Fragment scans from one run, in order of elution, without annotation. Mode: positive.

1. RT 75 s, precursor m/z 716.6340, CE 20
m=59.0502 i=19
m=89.0602 i=24
m=94.8695 i=10
m=101.0605 i=51
m=117.0912 i=11
m=119.0858 i=100
m=133.0860 i=28
m=171.1379 i=19
m=210.2627 i=9
m=227.2008 i=31
m=282.2788 i=26
m=283.2825 i=35
m=437.1929 i=12
m=694.6178 i=10

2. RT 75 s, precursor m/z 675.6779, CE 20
m=59.0502 i=13
m=73.0294 i=4
m=87.0449 i=9
m=89.0605 i=37
m=111.0446 i=4
m=117.0914 i=17
m=133.0862 i=39
m=175.1338 i=6
m=177.1123 i=17
m=221.1389 i=5
m=227.2008 i=100
m=228.2038 i=13
m=239.1489 i=4
m=437.1932 i=6

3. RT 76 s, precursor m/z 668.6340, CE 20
m=59.0503 i=46
m=89.0605 i=55
m=133.0861 i=50
m=177.1132 i=37
m=183.1024 i=34
m=199.1333 i=47
m=227.2010 i=100
m=227.7677 i=35
m=255.2328 i=41
m=304.7353 i=30
m=437.1942 i=85

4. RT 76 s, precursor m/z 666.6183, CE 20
m=59.0502 i=100
m=89.0607 i=28
m=115.0756 i=19
m=117.0913 i=76
m=119.0860 i=19
m=125.9772 i=12
m=133.0858 i=18
m=175.1337 i=43
m=215.8749 i=12
m=227.2020 i=16
m=233.1758 i=22
m=269.9716 i=12
m=437.1940 i=19

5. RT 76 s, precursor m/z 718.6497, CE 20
m=59.0501 i=16
m=89.0604 i=69
m=101.0599 i=16
m=119.0860 i=17
m=133.0861 i=100
m=177.1115 i=29
m=199.1694 i=15
m=227.2010 i=61
m=283.1761 i=17
m=437.1927 i=19
m=529.8925 i=15

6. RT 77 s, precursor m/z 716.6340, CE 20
m=59.0502 i=39
m=89.0607 i=20
m=101.0604 i=62
m=117.0914 i=24
m=119.0858 i=100
m=120.0896 i=10
m=133.0865 i=29
m=171.1385 i=12
m=209.1814 i=12
m=227.2011 i=39
m=282.2784 i=35
m=283.2839 i=35
m=418.7383 i=12

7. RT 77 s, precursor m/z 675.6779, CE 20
m=59.0502 i=10
m=87.0448 i=6
m=89.0605 i=40
m=117.0915 i=13
m=133.0863 i=36
m=175.1332 i=6
m=177.1121 i=15
m=183.1745 i=4
m=199.0964 i=5
m=227.2008 i=100
m=228.2043 i=11
m=239.1473 i=4
m=243.1231 i=6
m=287.1492 i=6

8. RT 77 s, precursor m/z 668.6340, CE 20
m=59.0500 i=40
m=80.9487 i=61
m=87.0448 i=41
m=89.0603 i=73
m=89.9078 i=32
m=133.0862 i=70
m=136.0141 i=37
m=227.2002 i=100
m=245.9510 i=37
m=304.2710 i=36
m=321.8045 i=35
m=391.9468 i=40
m=437.1949 i=45
m=553.9996 i=35

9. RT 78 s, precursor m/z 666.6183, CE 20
m=59.0501 i=100
m=69.9417 i=13
m=89.0604 i=15
m=115.0758 i=20
m=117.0912 i=78
m=119.0858 i=18
m=133.0862 i=33
m=175.1333 i=39
m=227.2010 i=24
m=242.2416 i=11
m=341.2526 i=14

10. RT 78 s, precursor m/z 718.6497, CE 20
m=63.9043 i=15
m=87.0447 i=20
m=89.0604 i=76
m=133.0859 i=100
m=177.1124 i=56
m=184.0717 i=18
m=199.1691 i=35
m=227.2007 i=53

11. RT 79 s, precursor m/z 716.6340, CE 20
m=59.0502 i=62
m=87.0448 i=16
m=89.0603 i=21
m=101.0604 i=100
m=117.0912 i=22
m=119.0857 i=71
m=120.0890 i=15
m=133.0863 i=27
m=177.1125 i=21
m=227.2014 i=38
m=282.2784 i=15
m=283.2817 i=37
m=546.5001 i=15
m=604.5385 i=15

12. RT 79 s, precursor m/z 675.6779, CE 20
m=59.0502 i=10
m=71.0865 i=4
m=73.0293 i=5
m=87.0449 i=8
m=89.0604 i=38
m=117.0916 i=11
m=133.0863 i=39
m=175.1328 i=5
m=177.1122 i=17
m=195.1236 i=4
m=227.2007 i=100
m=228.2046 i=10
m=283.1759 i=4
m=331.1739 i=4

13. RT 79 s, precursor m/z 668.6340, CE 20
m=78.9623 i=41
m=89.0607 i=73
m=133.0862 i=77
m=177.1123 i=62
m=199.1336 i=56
m=227.2008 i=100
m=227.7684 i=73
m=231.9584 i=45
m=319.1154 i=53
m=432.6520 i=58

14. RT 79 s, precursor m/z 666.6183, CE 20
m=59.0501 i=100
m=60.0766 i=10
m=73.0068 i=10
m=89.0603 i=19
m=100.0915 i=10
m=115.0755 i=12
m=117.0917 i=59
m=175.1332 i=42
m=181.8061 i=10
m=227.2013 i=18
m=233.1751 i=14
m=255.2296 i=13
m=313.2099 i=10

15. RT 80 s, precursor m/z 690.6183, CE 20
m=89.0603 i=100
m=115.8957 i=25
m=133.0860 i=76
m=212.8013 i=26
m=227.2000 i=29
m=255.2310 i=53
m=257.9872 i=26
m=259.1700 i=37
m=278.7450 i=25

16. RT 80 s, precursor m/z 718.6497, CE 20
m=89.0605 i=53
m=101.0603 i=19
m=133.0862 i=100
m=172.0418 i=17
m=220.9995 i=17
m=227.2011 i=32
m=479.4696 i=17
m=636.5181 i=19

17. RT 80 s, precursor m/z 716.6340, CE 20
m=59.0502 i=43
m=89.0604 i=20
m=101.0603 i=100
m=117.0917 i=16
m=119.0857 i=21
m=133.0864 i=40
m=169.0720 i=13
m=227.2012 i=35
m=251.1880 i=14
m=349.2571 i=13
m=492.9500 i=14
m=637.5118 i=16

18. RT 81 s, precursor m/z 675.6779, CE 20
m=59.0501 i=27
m=89.0605 i=46
m=117.0916 i=21
m=118.0947 i=6
m=133.0863 i=45
m=177.1127 i=22
m=227.2007 i=100
m=228.2049 i=10
m=331.1779 i=5
m=380.6689 i=6

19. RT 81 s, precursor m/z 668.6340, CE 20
m=55.9689 i=40
m=89.0605 i=54
m=133.0867 i=65
m=199.1331 i=84
m=227.2008 i=100
m=243.2130 i=46
m=255.2318 i=47

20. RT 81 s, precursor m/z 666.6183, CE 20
m=59.0502 i=100
m=62.0074 i=12
m=87.0448 i=17
m=89.0605 i=19
m=117.0916 i=63
m=118.0949 i=13
m=133.0858 i=15
m=175.1334 i=34
m=177.1105 i=13
m=228.8012 i=15
m=233.1748 i=29
m=392.7192 i=13
m=435.5105 i=14
m=460.1424 i=13

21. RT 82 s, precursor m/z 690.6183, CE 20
m=64.9825 i=31
m=89.0606 i=100
m=133.0863 i=95
m=171.1382 i=43
m=177.1113 i=33
m=187.8757 i=28
m=216.1526 i=29
m=259.1692 i=51
m=272.7253 i=32

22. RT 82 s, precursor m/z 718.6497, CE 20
m=53.9619 i=22
m=89.0606 i=42
m=133.0862 i=100
m=184.0728 i=25
m=203.8054 i=25
m=291.1622 i=24
m=369.2682 i=26
m=612.3544 i=31

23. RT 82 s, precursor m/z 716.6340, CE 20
m=59.0501 i=62
m=67.0713 i=20
m=71.8894 i=21
m=89.0604 i=40
m=101.0603 i=100
m=101.0968 i=19
m=117.0914 i=64
m=133.0861 i=48
m=227.2009 i=48
m=270.7164 i=21
m=296.0366 i=18
m=357.2742 i=22
m=407.2262 i=19
m=490.9193 i=21

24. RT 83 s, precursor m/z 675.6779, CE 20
m=59.0502 i=24
m=73.0291 i=10
m=89.0603 i=39
m=117.0917 i=22
m=124.1459 i=8
m=133.0866 i=38
m=175.1335 i=12
m=177.1121 i=13
m=224.7821 i=8
m=227.2006 i=100
m=227.7359 i=11
m=228.2035 i=13
m=370.2884 i=8

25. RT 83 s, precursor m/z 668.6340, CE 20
m=59.0502 i=94
m=101.1113 i=57
m=199.1337 i=100
m=227.2010 i=86
m=236.8724 i=58
m=245.8269 i=72
m=278.8408 i=59
m=325.1093 i=62
m=403.7181 i=61
m=423.7766 i=61

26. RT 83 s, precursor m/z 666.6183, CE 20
m=59.0501 i=100
m=63.0909 i=11
m=89.0607 i=19
m=101.0967 i=14
m=115.0759 i=16
m=117.0915 i=53
m=132.0401 i=13
m=133.0857 i=12
m=175.1330 i=21
m=254.3090 i=12
m=255.2323 i=17
m=335.7460 i=12
m=513.9036 i=12

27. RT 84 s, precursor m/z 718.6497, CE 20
m=73.0443 i=30
m=89.0604 i=77
m=119.8993 i=25
m=133.0862 i=100
m=199.1699 i=37
m=227.2016 i=27
m=294.1180 i=26
m=384.0536 i=29
m=431.6859 i=26
m=447.2688 i=28
m=513.0562 i=26

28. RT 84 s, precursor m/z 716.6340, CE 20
m=56.0717 i=13
m=59.0501 i=52
m=87.0450 i=14
m=89.0605 i=22
m=101.0603 i=100
m=117.0913 i=14
m=133.0862 i=26
m=177.1120 i=18
m=227.2009 i=25
m=319.1225 i=14

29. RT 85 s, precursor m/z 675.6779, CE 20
m=59.0502 i=19
m=62.9791 i=7
m=87.0444 i=9
m=89.0605 i=40
m=117.0914 i=27
m=131.9214 i=9
m=133.0860 i=54
m=175.1325 i=8
m=177.1126 i=19
m=189.9596 i=9
m=195.1220 i=9
m=227.2007 i=100
m=228.2055 i=8

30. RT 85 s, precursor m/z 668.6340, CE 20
m=59.0502 i=60
m=89.0604 i=89
m=98.0680 i=54
m=114.9008 i=51
m=133.0863 i=64
m=199.1332 i=100
m=227.2009 i=78
m=396.8008 i=60
m=437.4923 i=57
m=501.5376 i=56

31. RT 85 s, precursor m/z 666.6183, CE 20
m=59.0501 i=100
m=87.0450 i=11
m=89.9393 i=11
m=115.0757 i=14
m=117.0913 i=61
m=121.0345 i=15
m=175.1333 i=21
m=233.1750 i=15
m=394.3694 i=11
m=436.9362 i=12

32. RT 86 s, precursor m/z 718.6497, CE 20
m=69.9860 i=28
m=89.0606 i=97
m=93.9081 i=33
m=109.0306 i=31
m=115.0422 i=27
m=133.0862 i=100
m=177.1118 i=36
m=227.1993 i=42
m=446.0152 i=35

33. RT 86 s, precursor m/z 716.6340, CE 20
m=59.0502 i=40
m=75.9031 i=13
m=89.0602 i=26
m=101.0602 i=100
m=117.0913 i=37
m=130.1677 i=14
m=133.0856 i=34
m=156.1757 i=13
m=177.1126 i=21
m=203.8357 i=13
m=227.1997 i=29
m=243.9887 i=14

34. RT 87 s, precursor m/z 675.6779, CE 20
m=59.0501 i=20
m=67.9761 i=5
m=87.0446 i=10
m=89.0605 i=44
m=95.0501 i=7
m=117.0914 i=16
m=133.0860 i=34
m=177.1124 i=13
m=221.8797 i=6
m=227.2006 i=100
m=269.9336 i=5
m=371.2286 i=6
m=462.1312 i=6

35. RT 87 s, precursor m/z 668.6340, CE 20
m=59.0502 i=53
m=65.9967 i=41
m=82.0693 i=42
m=133.0862 i=64
m=199.1345 i=52
m=201.1502 i=42
m=227.2009 i=100
m=243.0467 i=48
m=255.2315 i=58
m=323.6799 i=41

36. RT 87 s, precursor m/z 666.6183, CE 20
m=59.0501 i=100
m=69.9249 i=12
m=89.0607 i=18
m=117.0913 i=76
m=133.0860 i=19
m=175.1333 i=43
m=227.1996 i=17
m=282.1019 i=12
m=284.1741 i=15
m=303.0457 i=11
m=430.6913 i=12

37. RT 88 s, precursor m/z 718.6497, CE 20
m=70.8982 i=28
m=77.8699 i=29
m=87.0442 i=30
m=89.0605 i=77
m=133.0863 i=100
m=177.1125 i=57
m=184.0732 i=31
m=227.1998 i=45
m=536.3545 i=31
m=682.4299 i=36

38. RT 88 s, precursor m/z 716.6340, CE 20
m=59.0502 i=69
m=71.1054 i=57
m=87.0450 i=24
m=89.0604 i=39
m=101.0604 i=100
m=117.0917 i=46
m=133.0865 i=30
m=227.2005 i=41
m=306.9966 i=20
m=560.3247 i=20

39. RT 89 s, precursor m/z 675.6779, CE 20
m=59.0502 i=23
m=63.0452 i=7
m=64.9192 i=8
m=87.0448 i=12
m=89.0603 i=38
m=117.0914 i=21
m=133.0858 i=33
m=166.1702 i=8
m=177.1133 i=15
m=227.2004 i=100
m=287.1478 i=9

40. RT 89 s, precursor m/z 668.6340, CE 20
m=87.8978 i=49
m=199.1335 i=100
m=270.7085 i=59
m=336.8864 i=76
m=369.2985 i=62
m=406.3624 i=55
m=435.1264 i=70

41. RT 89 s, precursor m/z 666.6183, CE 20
m=59.0501 i=100
m=80.0778 i=15
m=87.0449 i=20
m=89.0603 i=17
m=117.0912 i=71
m=118.0950 i=19
m=133.0860 i=16
m=175.1335 i=36
m=203.7960 i=16
m=227.2005 i=19
m=272.0394 i=19
m=309.3543 i=16
m=395.8260 i=18
m=509.6731 i=18

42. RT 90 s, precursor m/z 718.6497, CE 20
m=73.9687 i=30
m=89.0603 i=65
m=133.0859 i=100
m=172.0472 i=35

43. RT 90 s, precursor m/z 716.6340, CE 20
m=59.0501 i=50
m=86.0621 i=16
m=87.0447 i=29
m=89.0605 i=34
m=101.0602 i=100
m=117.0911 i=15
m=133.0862 i=26
m=227.2009 i=32
m=502.1961 i=19

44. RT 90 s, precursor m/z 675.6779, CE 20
m=59.0501 i=27
m=89.0604 i=53
m=117.0914 i=42
m=133.0862 i=37
m=177.1113 i=14
m=227.2008 i=100
m=227.7445 i=22
m=454.9473 i=13

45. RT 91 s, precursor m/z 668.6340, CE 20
m=59.0501 i=68
m=74.9489 i=52
m=80.9487 i=58
m=89.0608 i=72
m=119.0043 i=55
m=133.0861 i=98
m=199.1327 i=83
m=227.7459 i=100
m=255.2328 i=97
m=332.0834 i=58
m=619.8713 i=65

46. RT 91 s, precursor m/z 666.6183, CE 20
m=56.9955 i=11
m=59.0502 i=100
m=80.9486 i=11
m=89.0603 i=19
m=94.8582 i=10
m=111.9699 i=12
m=117.0914 i=53
m=130.9865 i=10
m=175.1333 i=26
m=233.1761 i=21
m=350.2611 i=13

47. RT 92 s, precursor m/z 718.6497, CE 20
m=52.5495 i=36
m=55.3831 i=41
m=84.8904 i=33
m=89.0605 i=63
m=97.7032 i=69
m=97.7097 i=100
m=107.6236 i=37
m=120.3466 i=34
m=133.0865 i=72
m=147.6702 i=39
m=227.5871 i=70
m=234.6281 i=41

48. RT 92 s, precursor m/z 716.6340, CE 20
m=59.0501 i=70
m=89.0605 i=43
m=101.0603 i=100
m=117.0918 i=43
m=133.0864 i=42
m=177.1118 i=25
m=242.8256 i=21
m=281.0672 i=27

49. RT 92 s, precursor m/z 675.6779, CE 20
m=59.0501 i=59
m=63.9644 i=20
m=71.1053 i=100
m=89.0603 i=44
m=117.0915 i=49
m=133.0857 i=29
m=227.2008 i=56
m=363.6678 i=19

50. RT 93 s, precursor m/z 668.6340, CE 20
m=59.0500 i=67
m=88.8669 i=52
m=97.9342 i=47
m=113.0947 i=50
m=133.0862 i=71
m=199.1335 i=62
m=215.1282 i=56
m=255.2328 i=100
m=369.3005 i=76
m=493.0088 i=58

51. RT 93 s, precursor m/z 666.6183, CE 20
m=59.0501 i=100
m=84.0637 i=11
m=87.0445 i=13
m=89.0603 i=11
m=117.0912 i=67
m=175.1334 i=41
m=236.2373 i=12
m=390.2953 i=13
m=502.3001 i=13

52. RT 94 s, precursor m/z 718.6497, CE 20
m=89.0604 i=57
m=117.0917 i=32
m=133.0861 i=100
m=177.1124 i=50
m=203.0825 i=30
m=210.1326 i=30
m=212.9948 i=36
m=217.2080 i=30
m=255.2329 i=35
m=309.8565 i=32
m=509.4489 i=29

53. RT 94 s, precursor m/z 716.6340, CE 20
m=50.9458 i=17
m=59.0502 i=45
m=89.0604 i=30
m=101.0605 i=100
m=117.0915 i=22
m=133.0862 i=29
m=215.7536 i=18
m=337.0695 i=16
m=460.4998 i=17
m=570.0737 i=21

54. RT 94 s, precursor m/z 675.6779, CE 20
m=59.0501 i=100
m=89.0604 i=76
m=110.9695 i=31
m=117.0913 i=94
m=133.0860 i=62
m=175.1332 i=40
m=227.2005 i=61
m=227.7581 i=49
m=263.1270 i=31
m=458.4879 i=34
m=543.5330 i=37
m=646.8330 i=42
m=660.2855 i=33

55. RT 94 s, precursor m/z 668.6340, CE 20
m=59.0501 i=100
m=166.8021 i=58
m=178.9625 i=53
m=227.1999 i=66
m=256.2379 i=80
m=369.2974 i=69
m=471.3674 i=55
m=663.9847 i=63

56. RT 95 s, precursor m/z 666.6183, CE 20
m=59.0500 i=100
m=99.0813 i=18
m=115.0759 i=17
m=117.0911 i=66
m=175.1328 i=26
m=176.1365 i=11
m=183.9908 i=10
m=233.1765 i=12
m=255.2294 i=12
m=262.3089 i=12
m=384.2176 i=13

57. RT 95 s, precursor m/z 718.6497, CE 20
m=68.8897 i=39
m=89.0610 i=75
m=133.0858 i=100
m=308.1286 i=40

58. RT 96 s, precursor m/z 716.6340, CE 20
m=59.0500 i=54
m=76.8716 i=20
m=89.0604 i=70
m=101.0603 i=100
m=133.0861 i=58
m=227.2012 i=39
m=385.9499 i=26
m=444.0551 i=23

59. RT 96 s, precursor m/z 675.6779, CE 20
m=50.0062 i=39
m=59.0501 i=100
m=67.0003 i=35
m=89.0605 i=62
m=115.9520 i=41
m=117.0913 i=80
m=132.0173 i=36
m=133.0862 i=50
m=165.0468 i=31
m=177.1100 i=37
m=227.7634 i=41

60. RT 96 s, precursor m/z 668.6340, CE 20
m=80.9487 i=63
m=81.0695 i=58
m=133.0866 i=86
m=199.1340 i=100
m=409.9448 i=69
m=475.0021 i=72

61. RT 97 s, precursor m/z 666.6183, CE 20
m=59.0501 i=100
m=71.1046 i=70
m=117.0917 i=76
m=118.0951 i=20
m=133.0857 i=12
m=144.8545 i=13
m=175.1327 i=24
m=227.2012 i=17
m=266.8745 i=14

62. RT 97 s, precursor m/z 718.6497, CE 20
m=89.0504 i=41
m=89.0604 i=65
m=133.0863 i=100
m=239.1254 i=56
m=262.9286 i=44
m=398.0364 i=48
m=450.5439 i=54

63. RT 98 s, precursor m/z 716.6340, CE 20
m=59.0503 i=60
m=89.0606 i=63
m=101.0605 i=100
m=117.0910 i=28
m=133.0865 i=54
m=190.1217 i=27
m=195.1987 i=21
m=227.2013 i=42
m=284.7847 i=22
m=498.4516 i=23

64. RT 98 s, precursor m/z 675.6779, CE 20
m=59.0501 i=100
m=89.0605 i=41
m=114.0669 i=29
m=116.9080 i=33
m=117.0916 i=71
m=133.0858 i=40
m=322.6605 i=34
m=486.5534 i=45
m=557.0549 i=36

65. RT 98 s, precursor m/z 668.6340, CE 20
m=59.0502 i=58
m=115.0762 i=49
m=117.0915 i=70
m=133.0859 i=57
m=163.8595 i=62
m=199.1334 i=99
m=215.1276 i=54
m=227.1995 i=100
m=369.3021 i=65
m=425.4650 i=56
m=471.0217 i=54
m=517.6705 i=53

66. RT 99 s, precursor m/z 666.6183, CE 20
m=59.0501 i=100
m=87.0452 i=11
m=115.0758 i=15
m=117.0915 i=56
m=175.1326 i=30
m=233.1758 i=11
m=290.9908 i=11
m=354.2739 i=11
m=397.1820 i=15
m=405.2540 i=11
m=509.9058 i=13

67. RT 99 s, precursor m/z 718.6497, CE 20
m=89.0604 i=72
m=117.0191 i=40
m=133.0861 i=100
m=143.1391 i=34
m=177.1127 i=46
m=207.9912 i=38
m=228.7761 i=38
m=420.6740 i=48
m=606.5729 i=39

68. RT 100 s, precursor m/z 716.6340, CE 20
m=59.0501 i=58
m=73.0294 i=19
m=89.0605 i=40
m=101.0603 i=100
m=117.0912 i=40
m=133.0862 i=54
m=175.1328 i=20
m=177.1121 i=21
m=188.8020 i=16
m=227.2010 i=46

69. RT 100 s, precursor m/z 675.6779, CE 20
m=59.0502 i=100
m=89.0605 i=42
m=106.1339 i=25
m=117.0916 i=65
m=133.0860 i=47
m=175.1333 i=37
m=261.9577 i=30
m=265.0345 i=30
m=611.2798 i=39

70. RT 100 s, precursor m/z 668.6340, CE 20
m=54.9243 i=54
m=58.9132 i=50
m=61.9860 i=42
m=95.9815 i=43
m=120.0188 i=44
m=199.1329 i=89
m=227.1994 i=100
m=239.9487 i=47
m=333.7433 i=46
m=426.6898 i=53
m=493.9169 i=48

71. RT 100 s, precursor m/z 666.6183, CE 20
m=59.0502 i=100
m=66.0750 i=11
m=115.0761 i=13
m=115.0970 i=11
m=117.0915 i=67
m=123.9822 i=11
m=175.1333 i=52
m=231.2724 i=13
m=370.7621 i=11
m=393.9755 i=12
m=553.5155 i=13

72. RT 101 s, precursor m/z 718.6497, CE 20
m=56.9772 i=38
m=89.0606 i=100
m=133.0860 i=73
m=177.0194 i=39
m=177.1119 i=58
m=255.2341 i=41
m=584.7870 i=48

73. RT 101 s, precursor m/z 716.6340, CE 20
m=57.0344 i=18
m=59.0500 i=60
m=61.0297 i=18
m=89.0605 i=34
m=101.0603 i=100
m=117.0913 i=52
m=133.0861 i=65
m=175.1329 i=33
m=177.1120 i=22
m=187.8606 i=18
m=227.2008 i=59
m=267.7928 i=19
m=345.7361 i=21
m=654.8489 i=22

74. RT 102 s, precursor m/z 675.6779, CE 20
m=59.0502 i=100
m=89.0603 i=34
m=117.0914 i=75
m=133.0859 i=37
m=168.1315 i=24
m=175.9236 i=23
m=177.8556 i=25
m=184.0349 i=26
m=203.7719 i=29
m=387.8919 i=25
m=463.9081 i=29

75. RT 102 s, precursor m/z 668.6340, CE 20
m=55.9639 i=65
m=133.0855 i=66
m=227.2011 i=100
m=259.2051 i=77
m=442.9722 i=93

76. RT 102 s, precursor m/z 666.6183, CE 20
m=57.0343 i=11
m=59.0501 i=100
m=79.0333 i=12
m=115.0756 i=13
m=117.0914 i=59
m=175.1330 i=22
m=203.8087 i=10
m=205.9806 i=11
m=217.1444 i=10
m=233.1748 i=17
m=359.3222 i=12
m=468.2397 i=12

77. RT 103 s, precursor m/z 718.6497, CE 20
m=54.0034 i=26
m=71.1026 i=73
m=89.0604 i=41
m=133.0863 i=100
m=177.1124 i=39
m=446.8917 i=31

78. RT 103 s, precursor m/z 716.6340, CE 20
m=59.0501 i=69
m=73.0293 i=18
m=87.0446 i=21
m=89.0605 i=52
m=101.0603 i=100
m=117.0915 i=52
m=133.0860 i=62
m=177.1127 i=19
m=200.0530 i=17
m=227.2018 i=39
m=291.7276 i=18
m=367.8097 i=19
m=679.8015 i=19
m=703.1005 i=19

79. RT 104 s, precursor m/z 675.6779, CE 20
m=59.0502 i=100
m=81.0882 i=34
m=86.0464 i=34
m=89.0603 i=83
m=117.0917 i=92
m=133.0865 i=64
m=290.1893 i=46
m=302.8323 i=42
m=453.0082 i=42
m=488.4042 i=40
m=619.2365 i=47

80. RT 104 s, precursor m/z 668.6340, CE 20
m=73.0293 i=56
m=197.9247 i=64
m=199.1334 i=100
m=268.9530 i=64
m=439.0229 i=67
m=638.2761 i=64
m=640.2368 i=67

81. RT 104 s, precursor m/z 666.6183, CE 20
m=57.0346 i=13
m=59.0501 i=100
m=73.0295 i=18
m=89.0608 i=12
m=111.9628 i=12
m=115.0757 i=15
m=117.0919 i=72
m=136.8225 i=12
m=159.8374 i=14
m=175.1333 i=40
m=233.1744 i=18
m=260.9427 i=15
m=354.9384 i=12
m=531.2584 i=13

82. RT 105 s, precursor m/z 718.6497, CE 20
m=89.0605 i=100
m=107.9252 i=28
m=129.1743 i=28
m=133.0861 i=82
m=184.0719 i=31
m=207.0644 i=30
m=301.9414 i=31
m=460.6892 i=33
m=552.9791 i=32

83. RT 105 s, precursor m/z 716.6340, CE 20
m=59.0502 i=68
m=89.0604 i=74
m=101.0605 i=100
m=117.0915 i=36
m=133.0862 i=75
m=175.1335 i=20
m=177.1120 i=26
m=227.2012 i=37
m=239.9181 i=22
m=247.2061 i=21
m=257.0524 i=23
m=503.2995 i=23
m=503.5478 i=20
m=519.7103 i=21

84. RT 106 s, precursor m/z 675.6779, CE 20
m=59.0500 i=96
m=81.0468 i=26
m=89.0601 i=36
m=117.0916 i=100
m=140.1215 i=27
m=196.1172 i=29
m=225.2283 i=34
m=267.1244 i=33
m=336.8176 i=37
m=350.1744 i=35
m=434.1903 i=50

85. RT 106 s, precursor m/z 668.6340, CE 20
m=59.0502 i=73
m=89.0600 i=91
m=133.0854 i=100
m=159.1583 i=57
m=167.0015 i=66
m=199.1349 i=63
m=369.2959 i=59
m=645.5818 i=65

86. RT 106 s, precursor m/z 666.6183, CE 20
m=57.0347 i=10
m=59.0501 i=100
m=115.0758 i=19
m=117.0915 i=91
m=133.0857 i=14
m=175.1336 i=42
m=233.1748 i=23
m=250.8784 i=10
m=255.0908 i=10
m=463.1769 i=13
m=518.0621 i=13
m=584.9125 i=11
m=634.5950 i=12
m=657.7355 i=15

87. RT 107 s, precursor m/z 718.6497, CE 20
m=89.0605 i=100
m=104.9447 i=48
m=121.9407 i=42
m=133.0866 i=77
m=136.8754 i=45
m=177.1115 i=54
m=251.1911 i=49
m=257.1673 i=49
m=313.7438 i=49
m=344.2220 i=48
m=469.0461 i=64
m=490.1571 i=46

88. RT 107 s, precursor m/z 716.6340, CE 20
m=59.0502 i=39
m=89.0605 i=37
m=101.0601 i=100
m=117.0914 i=31
m=133.0865 i=68
m=177.1121 i=30
m=227.2003 i=18
m=233.1748 i=18
m=288.2750 i=15
m=293.1266 i=12
m=324.1270 i=13
m=357.9604 i=15
m=534.2745 i=13
m=555.8466 i=16

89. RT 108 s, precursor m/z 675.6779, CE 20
m=59.0502 i=87
m=89.0605 i=50
m=117.0915 i=100
m=175.1332 i=63
m=177.1109 i=34
m=239.0905 i=29
m=268.1245 i=31
m=324.1898 i=49
m=366.0169 i=33
m=415.1727 i=35
m=416.1781 i=32
m=434.1887 i=39
m=446.4905 i=33
m=490.2515 i=31

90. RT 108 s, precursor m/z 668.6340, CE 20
m=59.0502 i=100
m=125.0639 i=50
m=133.0865 i=92
m=199.1341 i=99
m=227.7382 i=92
m=255.2327 i=76
m=368.7367 i=60
m=492.9797 i=52
m=517.7740 i=66
m=556.9449 i=63
m=594.4227 i=67
m=605.6136 i=66
m=647.6750 i=56
m=657.4626 i=64

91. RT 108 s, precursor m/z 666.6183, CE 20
m=57.0346 i=10
m=59.0501 i=100
m=74.0175 i=7
m=115.0754 i=11
m=117.0914 i=59
m=175.1329 i=43
m=216.1404 i=7
m=230.0437 i=7
m=233.1753 i=13
m=243.8449 i=8
m=291.6998 i=8
m=447.1809 i=10
m=507.9665 i=9
m=598.0027 i=10

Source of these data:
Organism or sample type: Homo sapiens
Acquired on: Thermo Q Exactive Plus Orbitrap
Material: adipose tissue
Clinical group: lean
Sample: depot location: Subcutaneous
Title: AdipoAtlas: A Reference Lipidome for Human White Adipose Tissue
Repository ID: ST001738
